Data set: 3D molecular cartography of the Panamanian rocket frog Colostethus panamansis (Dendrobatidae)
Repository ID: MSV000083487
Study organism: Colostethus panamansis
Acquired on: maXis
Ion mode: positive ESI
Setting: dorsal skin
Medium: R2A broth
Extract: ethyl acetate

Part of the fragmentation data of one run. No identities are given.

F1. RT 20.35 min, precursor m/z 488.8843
#m/z intensidade
121.059 65
122.949 81
147.003 89
149.017 60
158.963 303
177.009 50
189.144 64
205.011 52
213.064 57
216.921 393
217.090 75
219.094 53
226.955 327
261.144 53
263.167 56
284.043 83
286.129 51
332.151 57
333.214 51
341.140 56
362.975 81
385.150 52
444.351 138
445.358 54
446.344 154
452.673 52
487.319 146
487.360 999

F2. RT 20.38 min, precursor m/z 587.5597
#m/z intensidade
120.988 29
131.011 36
158.967 35
216.919 32
226.949 31
242.925 21
247.023 24
249.090 24
251.034 51
284.290 38
317.161 23
325.123 22
336.915 26
375.211 24
386.997 33
413.129 31
445.190 20
447.342 21
451.094 25
451.266 33
453.185 29
471.079 29
471.917 21
489.157 20
579.896 22
584.388 21
585.292 22
587.551 999

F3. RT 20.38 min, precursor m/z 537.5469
#m/z intensidade
106.952 25
112.088 23
132.986 32
140.072 21
158.963 30
200.952 27
272.991 21
281.294 114
282.279 999
283.282 197
284.289 43
299.304 124
300.303 69
310.306 28

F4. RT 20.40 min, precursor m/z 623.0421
#m/z intensidade
158.959 88
204.972 56
216.921 219
226.953 296
245.935 145
287.949 92
289.943 102
290.930 100
331.954 347
333.946 63
349.964 129
351.965 104
373.964 100
374.031 61
393.969 303
413.979 198
415.973 257
455.986 300
457.004 55
457.984 70
475.992 267
477.000 67
477.985 475
493.991 51
540.005 999
541.019 106
558.020 446
621.420 74

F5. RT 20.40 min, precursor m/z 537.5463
#m/z intensidade
140.063 32
216.925 40
281.295 166
282.278 999
283.280 203
283.348 22
284.286 36
299.305 200
300.311 25
311.314 29
337.109 22
447.301 22

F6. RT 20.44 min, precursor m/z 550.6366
#m/z intensidade
118.061 40
148.048 101
160.947 46
164.049 48
209.092 52
221.136 40
244.915 42
279.937 58
281.947 58
282.279 123
296.293 90
297.263 45
297.948 60
298.307 45
298.343 48
298.952 42
310.085 39
311.139 52
313.217 47
324.924 71
346.125 46
427.334 43
480.160 43
508.197 89
547.333 40
547.468 41
548.392 42
550.631 999

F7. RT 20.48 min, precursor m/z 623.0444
#m/z intensidade
125.991 52
289.943 145
291.935 51
329.964 54
331.953 160
351.962 120
353.962 52
373.964 58
393.971 222
413.974 125
415.975 116
455.986 161
457.977 70
475.992 223
477.990 460
478.992 60
540.006 999
541.002 104
558.016 424
559.021 56

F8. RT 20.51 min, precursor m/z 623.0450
#m/z intensidade
269.938 54
287.946 55
289.947 81
290.927 44
291.939 55
292.923 47
311.947 55
331.955 96
333.951 43
349.961 45
351.961 69
352.943 47
353.955 57
373.964 51
393.969 241
411.978 48
413.974 87
415.974 97
416.958 49
455.988 137
457.980 62
475.992 193
477.989 366
478.989 80
540.006 999
541.011 101
558.017 285
559.019 52

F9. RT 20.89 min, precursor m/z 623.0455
#m/z intensidade
245.936 48
269.936 54
289.943 86
290.928 58
291.937 50
309.953 42
331.955 124
351.961 108
353.954 44
373.963 45
393.971 219
395.967 53
413.978 152
415.973 142
455.986 184
457.985 87
475.996 202
477.992 348
478.985 43
540.006 999
541.009 170
558.017 329
559.023 51

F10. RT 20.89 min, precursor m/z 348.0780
#m/z intensidade
110.037 38
135.028 195
136.062 193
137.145 32
152.057 999
153.056 80
171.031 34
176.951 27
182.025 24
193.039 29
195.970 31
226.895 28
229.920 25
237.034 32
238.857 27
253.972 26
267.830 31
268.108 40
281.076 28
294.038 32
299.098 26
301.111 25
304.971 29
318.952 31
324.834 28
336.946 33
